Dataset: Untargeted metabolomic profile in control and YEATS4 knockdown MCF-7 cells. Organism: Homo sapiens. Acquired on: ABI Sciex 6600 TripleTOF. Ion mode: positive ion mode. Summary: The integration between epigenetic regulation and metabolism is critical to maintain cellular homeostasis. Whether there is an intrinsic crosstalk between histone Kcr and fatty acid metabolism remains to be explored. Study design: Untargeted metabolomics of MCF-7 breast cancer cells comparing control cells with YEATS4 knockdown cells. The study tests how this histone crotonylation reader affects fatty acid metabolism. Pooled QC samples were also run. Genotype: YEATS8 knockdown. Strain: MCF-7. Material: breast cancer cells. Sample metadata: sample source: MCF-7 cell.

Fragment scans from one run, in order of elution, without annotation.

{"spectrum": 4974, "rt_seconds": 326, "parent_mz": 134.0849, "mz_values": [92.0625,68.0506,45.0530,44.0503,43.0302], "intensity_values": [5,3,10,100,18]}

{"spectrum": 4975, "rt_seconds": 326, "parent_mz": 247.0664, "mz_values": [98.9869,80.9752,57.0338], "intensity_values": [100,5,3]}

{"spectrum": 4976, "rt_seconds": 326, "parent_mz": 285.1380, "mz_values": [154.0609,136.0533,98.9883], "intensity_values": [18,100,21]}

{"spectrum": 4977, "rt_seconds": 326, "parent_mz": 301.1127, "mz_values": [278.8660,265.0838,242.0879,241.0744,232.8410,226.0989,223.0137,222.0828,204.0049,203.2027,202.9344,199.8669,197.0319,196.0035,195.8049,194.8522,193.0516,189.0771,187.9753,186.8978,181.0990,179.8849,177.1959,170.1400,170.0373,154.8661,154.0627,153.0265,152.0268,136.9383,136.0517,132.0829,126.0372,100.1143,90.0536,56.9670], "intensity_values": [6,19,13,6,6,6,6,13,6,6,6,6,6,6,6,6,6,6,6,6,6,6,6,6,100,6,19,6,63,6,61,13,49,6,6,6]}

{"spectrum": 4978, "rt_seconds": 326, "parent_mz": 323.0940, "mz_values": [305.0629,297.9109,294.7007,294.0472,269.2646,265.8326,264.2538,263.0558,260.9176,258.1012,255.8326,254.8670,253.9457,248.1806,246.1214,243.1277,242.7728,239.0341,237.0739,236.2502,231.7443,231.2076,230.9256,229.8463,227.9815,226.1180,223.7951,223.0326,221.2083,220.0393,203.2168,192.0239,170.0410,152.0216,149.9958,83.9924], "intensity_values": [11,10,10,10,10,10,10,22,10,10,10,10,11,10,10,10,10,10,11,10,10,10,11,10,10,10,10,10,10,10,11,100,22,11,22,22]}

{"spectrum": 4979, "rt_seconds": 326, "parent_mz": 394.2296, "mz_values": [377.2868,361.1634,296.9680,285.1815,285.0178,281.0576,279.7021,278.0897,275.7114,274.3130,273.2155,268.9579,268.0966,266.9335,263.0695,261.0969,260.0783,259.9559,259.0572,257.0930,252.9858,252.0389,249.2222,248.9339,245.0313,244.1279,243.0291,242.8232,238.1332,219.1167,164.0652,132.0813,90.0563,88.9859,73.0153,50.0380], "intensity_values": [9,9,9,8,8,8,8,8,8,8,8,8,8,8,8,8,8,8,8,8,8,8,8,8,8,8,8,8,8,9,9,100,18,9,9,9]}

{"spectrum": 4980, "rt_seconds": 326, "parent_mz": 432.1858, "mz_values": [283.0945,265.0838,170.0373,152.0233], "intensity_values": [5,5,100,8]}

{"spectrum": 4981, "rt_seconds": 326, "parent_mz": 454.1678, "mz_values": [361.9945,343.9961,340.7041,333.1049,329.9677,323.0806,321.6877,321.0226,317.9806,316.1563,305.0678,303.2370,301.1092,300.0347,299.0617,298.9524,286.2981,283.0922,281.0646,279.0843,276.1316,265.0815,263.0558,261.0720,237.0718,230.9342,203.0325,194.0390,192.0239,189.0037,185.8139,170.0373,152.0320,150.0440,134.0201,108.0210], "intensity_values": [14,4,4,3,4,46,3,3,3,4,7,3,3,3,3,3,4,11,4,4,4,7,4,4,4,7,4,4,100,4,4,70,7,7,4,4]}

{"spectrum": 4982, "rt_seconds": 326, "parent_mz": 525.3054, "mz_values": [263.1584,132.0813], "intensity_values": [36,100]}

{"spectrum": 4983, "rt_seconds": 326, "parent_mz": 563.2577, "mz_values": [432.1758,414.1630,396.1559,378.1499,301.1018,283.0945,265.0861,263.1561,170.0392,132.0797], "intensity_values": [8,20,10,19,36,30,5,7,100,15]}

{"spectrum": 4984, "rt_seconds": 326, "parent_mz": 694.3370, "mz_values": [694.3464,601.2076,583.1815,563.2662,433.1990,432.1875,414.1716,396.1615,378.1499,307.0815,301.1140,283.0992,265.0792,263.1630,170.0392,152.0337], "intensity_values": [3,3,3,7,3,35,12,7,7,3,100,6,4,3,91,3]}

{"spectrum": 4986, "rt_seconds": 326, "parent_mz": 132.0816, "mz_values": [90.0590,44.0521,43.0311], "intensity_values": [11,100,42]}

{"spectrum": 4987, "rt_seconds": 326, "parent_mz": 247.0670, "mz_values": [98.9883,90.0590,80.9752,75.0455,57.0349,44.0503], "intensity_values": [100,4,4,2,3,4]}

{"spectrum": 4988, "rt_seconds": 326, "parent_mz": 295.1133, "mz_values": [173.0246,120.0776,98.9869,80.9739,75.0455,57.0349], "intensity_values": [4,3,100,8,3,4]}

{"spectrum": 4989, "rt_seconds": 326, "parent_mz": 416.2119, "mz_values": [324.0362,306.0259,267.1150,250.0038,249.1091,223.1187,170.0410,154.0627,136.0517], "intensity_values": [2,12,5,10,2,9,6,100,34]}

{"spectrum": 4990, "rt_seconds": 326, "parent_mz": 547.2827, "mz_values": [416.2048,416.1016,398.1949,398.0800,380.1805,362.1710,324.0463,306.0284,285.1365,267.1127,250.0082,223.1145,170.0373,154.0609,136.0517,132.0813], "intensity_values": [6,4,10,6,11,8,14,23,49,15,6,8,37,100,8,4]}

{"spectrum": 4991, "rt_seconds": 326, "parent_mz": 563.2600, "mz_values": [432.1817,414.1630,396.1587,378.1445,301.1018,285.1460,283.0945,265.0792,170.0392,154.0644], "intensity_values": [5,11,13,14,30,2,29,6,100,3]}

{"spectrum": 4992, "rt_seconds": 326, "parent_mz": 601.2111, "mz_values": [504.2891,470.1375,461.9189,453.7966,452.1276,444.3203,440.3980,440.1591,438.6567,438.0005,434.7302,432.1554,431.2881,429.5067,424.2859,424.0862,414.1659,396.1783,392.3108,378.1418,352.9155,339.0641,321.0579,301.1043,283.0922,265.0769,255.9135,207.9946,170.0392,143.9866,78.9120,69.9100,68.0170,65.0697,63.9826,60.0617], "intensity_values": [9,22,4,4,9,4,4,4,4,4,4,4,4,4,4,4,4,4,4,9,4,100,4,22,22,4,4,17,22,4,4,4,4,4,4,4]}

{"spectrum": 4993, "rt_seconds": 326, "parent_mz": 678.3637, "mz_values": [547.1663,529.1606,511.1576,470.1253,437.1069,432.1700,421.1335,419.0826,416.2162,416.0872,411.8297,407.0012,398.0883,396.8192,362.1603,360.8910,339.0589,324.0362,321.0906,306.0259,301.1213,286.1459,285.1389,285.0060,284.2686,281.1801,280.1653,267.1104,263.1538,221.9781,171.0412,170.0355,154.0644,136.0517,132.0813,76.9234], "intensity_values": [29,13,4,6,6,2,2,2,20,33,2,2,8,2,2,2,12,14,2,6,4,2,100,2,2,2,2,2,6,2,2,28,25,4,6,2]}

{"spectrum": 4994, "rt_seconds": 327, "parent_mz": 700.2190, "mz_values": [697.3863,640.0905,630.2441,612.9321,569.1519,569.0311,551.1447,547.1432,529.1477,513.5752,512.3657,505.7703,476.9819,438.1917,438.0741,437.0276,416.0987,398.0800,385.0820,384.9276,371.1265,346.0296,324.0413,322.9745,307.1382,307.0126,285.1436,269.3061,263.1652,244.8025,242.2519,170.0373,154.0627,132.0813,67.8872,66.0689], "intensity_values": [13,13,13,13,96,54,13,27,13,11,11,13,67,13,100,13,27,27,13,27,13,27,13,71,27,67,54,13,13,13,13,40,40,40,11,13]}

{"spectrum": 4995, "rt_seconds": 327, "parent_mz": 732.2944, "mz_values": [712.8358,661.0307,643.3194,639.1414,569.0613,564.5544,556.2737,547.2748,523.8592,522.3068,502.0162,476.9696,470.1467,452.8301,452.1336,438.9629,438.2123,438.0800,435.6595,416.2277,392.0241,341.0285,339.0692,322.9316,307.1209,307.0027,287.1667,285.3477,249.0758,239.8910,233.0233,208.0047,188.1835,170.0337,168.1076,132.0829], "intensity_values": [25,25,25,25,25,25,25,25,21,21,25,25,100,25,25,21,21,50,21,25,25,25,100,25,25,25,25,25,25,25,25,25,25,25,25,25]}

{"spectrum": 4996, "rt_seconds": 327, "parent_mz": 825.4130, "mz_values": [563.2596,432.1875,301.1140,170.0373], "intensity_values": [26,100,31,11]}

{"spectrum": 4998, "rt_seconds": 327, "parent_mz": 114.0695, "mz_values": [114.0684,86.0696,68.0493,56.9658,44.0502,43.0311,42.0330,41.0394], "intensity_values": [4,3,3,3,100,21,3,5]}

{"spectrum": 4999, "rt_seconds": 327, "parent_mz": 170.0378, "mz_values": [153.0697,135.0615,128.0725,124.0881,122.0986,111.0877,110.0739,109.8631,109.0677,107.8967,106.9935,99.0972,98.0507,97.0126,96.0708,93.0629,92.0516,88.9526,85.9432,85.0686,84.0838,83.0662,81.0484,72.0839,70.0650,68.0505,65.9649,65.0413,59.9745,57.0454,55.9826,54.0356,44.0521,43.0200,42.0439,40.9063], "intensity_values": [11,11,17,29,6,6,100,6,11,6,6,6,6,11,11,17,11,6,11,6,23,17,11,11,11,11,6,6,6,11,11,11,6,6,6,6]}

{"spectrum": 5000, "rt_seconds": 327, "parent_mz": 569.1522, "mz_values": [555.6532,476.9965,438.0793,427.8009,384.9269,346.0212,322.9867,307.1204,307.0071,285.2262,214.9590,186.8726,176.0488,170.0407,152.0248,133.9434], "intensity_values": [4,4,10,4,13,27,10,16,100,4,6,4,8,6,4,4]}

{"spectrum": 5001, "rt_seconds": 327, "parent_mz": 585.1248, "mz_values": [454.1612,451.0189,440.3737,438.0940,436.1459,435.9551,362.0020,351.2220,346.0212,343.9878,341.0565,340.6647,340.1746,333.7870,331.9102,330.1586,330.0105,326.3368,326.0627,324.3824,323.0902,322.9841,321.9923,221.9778,203.8801,192.0178,182.0929,173.8535,172.8783,170.0444,164.0127,157.0351,154.8851,154.1479,132.0811,70.9880], "intensity_values": [13,5,3,3,8,3,32,5,3,3,3,3,3,3,3,3,3,3,3,3,65,100,5,3,3,35,3,3,3,8,3,3,3,3,10,5]}

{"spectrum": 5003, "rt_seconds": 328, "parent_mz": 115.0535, "mz_values": [109.1308,108.8711,102.0484,100.0073,97.0790,92.9992,92.8664,91.0310,88.0813,87.9020,87.0594,86.0644,75.9441,75.0320,73.0464,72.0946,70.9193,70.0615,69.0442,61.9319,60.9416,59.9658,58.9969,58.0882,56.9680,56.0510,55.0538,52.9481,47.9711,46.0718,45.0548,44.9097,44.0521,43.0311,42.0348,41.0394], "intensity_values": [20,20,20,20,20,20,20,20,20,20,40,20,20,20,20,20,20,20,20,20,20,20,20,20,60,20,40,20,20,20,40,20,100,40,40,20]}

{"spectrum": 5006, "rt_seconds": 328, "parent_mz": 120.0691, "mz_values": [74.0624,57.0347,56.0509], "intensity_values": [21,15,100]}

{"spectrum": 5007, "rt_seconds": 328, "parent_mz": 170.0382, "mz_values": [124.0896,110.0738,109.0793,97.0803,96.0721,83.0636,74.0612,68.0516,57.0337,56.0509], "intensity_values": [14,2,2,2,6,6,15,2,7,100]}

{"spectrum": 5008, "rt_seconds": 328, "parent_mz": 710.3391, "mz_values": [710.3409,591.1075,575.0598,573.1000,565.7223,564.3159,547.0925,542.8570,503.0482,499.0311,496.9424,496.0625,490.6840,465.6645,460.1704,459.0015,446.7427,426.0901,424.1284,415.3497,413.4272,408.3679,404.8623,370.2191,300.0047,292.1457,239.0183,231.2241,227.0249,222.1828,220.1784,207.7691,197.9972,195.9833,180.0051,170.0387], "intensity_values": [100,21,3,5,3,3,8,3,3,3,3,3,3,3,5,3,3,3,3,3,3,3,3,3,3,5,3,3,3,3,3,5,3,3,5,5]}

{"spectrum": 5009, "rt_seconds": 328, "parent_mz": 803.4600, "mz_values": [744.2827,736.2987,735.8107,735.2923,710.3409,710.1461,684.2716,673.1743,672.3868,658.3362,646.2476,640.1954,622.1644,611.3623,605.2065,591.1007,583.1935,578.5836,574.1973,565.0172,541.2799,486.2144,470.2307,436.2541,405.4196,372.3557,361.0156,331.6871,301.9771,238.7359,195.9774,192.0195,180.0070,170.0332,152.0350,132.0810], "intensity_values": [22,22,22,22,32,22,22,11,11,11,11,11,11,11,11,11,11,11,11,11,11,11,11,11,11,11,11,11,11,11,11,11,32,22,11,100]}

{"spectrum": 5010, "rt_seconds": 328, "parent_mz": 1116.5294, "mz_values": [1116.5338,997.0749,996.7997,996.5114,985.5659,985.4336,979.9663,966.2095,903.2083,897.2249,880.1486,834.0063,769.1399,744.4361,696.8391,692.5126,650.8358,571.4796,540.2733,533.5553,528.6744,504.0511,448.3542,446.9655,423.7812,402.7386,391.2138,385.9640,370.1894,353.4058,349.1755,348.3304,271.6977,264.7103,238.2476,208.0022], "intensity_values": [100,9,9,9,19,9,9,19,9,9,9,9,9,9,9,9,19,9,9,9,9,9,9,9,9,9,9,9,9,9,9,9,9,9,9,9]}

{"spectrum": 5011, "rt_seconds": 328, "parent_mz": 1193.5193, "mz_values": [1193.5015,1163.0669,1134.4688,1132.1599,1116.5526,1056.1515,1027.2406,1027.1234,1018.4087,1016.7186,1016.3019,1015.2404,1014.0138,877.5447,847.5885,842.0454,840.9284,781.9966,762.7844,752.3059,751.6392,623.3112,618.4681,613.9921,594.6116,519.7198,407.3092,371.3476,328.0040,324.8505,271.1744,268.2616,257.2320,253.3205,203.9983,195.9873], "intensity_values": [100,6,6,6,6,6,3,3,3,3,3,3,3,3,3,3,3,6,3,3,3,3,3,3,3,3,3,3,3,3,3,3,3,3,3,3]}

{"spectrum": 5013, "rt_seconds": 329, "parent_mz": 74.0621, "mz_values": [71.0744,70.0920,69.9180,67.7401,66.1601,65.1070,64.7989,64.0195,62.8799,62.4594,61.2062,60.9251,60.7902,59.9342,59.2269,59.0400,58.3166,58.0314,57.7299,57.6243,57.0347,56.7231,56.6078,56.0499,53.9994,53.0187,46.9920,45.0350,44.0520,43.0200,42.0348,41.8809,41.0259,40.5215,40.0203], "intensity_values": [6,6,6,6,6,6,6,6,7,6,6,6,6,6,6,26,6,6,6,6,100,6,6,77,7,7,7,33,20,33,26,7,20,7,7]}

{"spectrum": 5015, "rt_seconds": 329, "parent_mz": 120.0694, "mz_values": [74.0624,57.0347,56.0509,46.0298], "intensity_values": [19,16,100,2]}

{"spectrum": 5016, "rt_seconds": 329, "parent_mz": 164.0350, "mz_values": [102.0937,74.0624,62.9814,57.0347,56.0520,46.0288], "intensity_values": [4,41,79,25,100,2]}

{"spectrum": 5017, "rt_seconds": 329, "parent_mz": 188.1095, "mz_values": [130.0553,102.0582,101.0725,85.0309,84.0463,83.0636,60.0452,59.0616,56.0499,42.0348], "intensity_values": [14,3,2,5,100,3,4,3,6,4]}

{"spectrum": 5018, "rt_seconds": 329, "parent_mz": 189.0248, "mz_values": [126.0921,113.9887,85.0465,84.0824,72.9611,56.0509], "intensity_values": [4,2,6,100,8,3]}

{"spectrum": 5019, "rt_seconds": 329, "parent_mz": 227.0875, "mz_values": [222.2121,170.8772,170.0662,169.8995,169.0268,168.7967,168.1546,167.0030,164.1116,156.9293,156.0818,154.9199,153.0852,149.0314,147.0445,144.1397,140.1154,136.0923,130.0906,126.0889,124.0911,120.0618,113.9887,110.0752,107.0501,103.0117,97.9811,97.0471,95.0610,93.0493,85.0478,84.0811,73.9657,72.9635,55.0485,49.0517], "intensity_values": [9,7,7,7,9,7,7,7,7,7,7,7,7,7,7,7,9,9,9,9,43,9,9,34,9,9,9,9,9,9,9,100,9,9,9,9]}

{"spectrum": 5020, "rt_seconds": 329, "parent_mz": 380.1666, "mz_values": [338.3105,290.0189,269.7784,267.7624,266.2582,264.9916,263.1554,259.2465,259.0474,258.1502,255.8971,255.7263,254.9628,254.7519,251.7728,249.0042,247.0079,241.0956,240.1211,239.1552,239.0443,237.9938,236.9911,218.8292,217.0760,192.9262,191.0607,176.0393,174.9074,173.0426,145.0421,133.9872,129.0556,116.0233,110.0974,45.9497], "intensity_values": [3,3,3,3,3,3,3,3,3,3,3,3,3,3,3,3,3,3,3,3,3,3,3,3,16,3,6,3,3,100,3,3,3,3,3,3]}
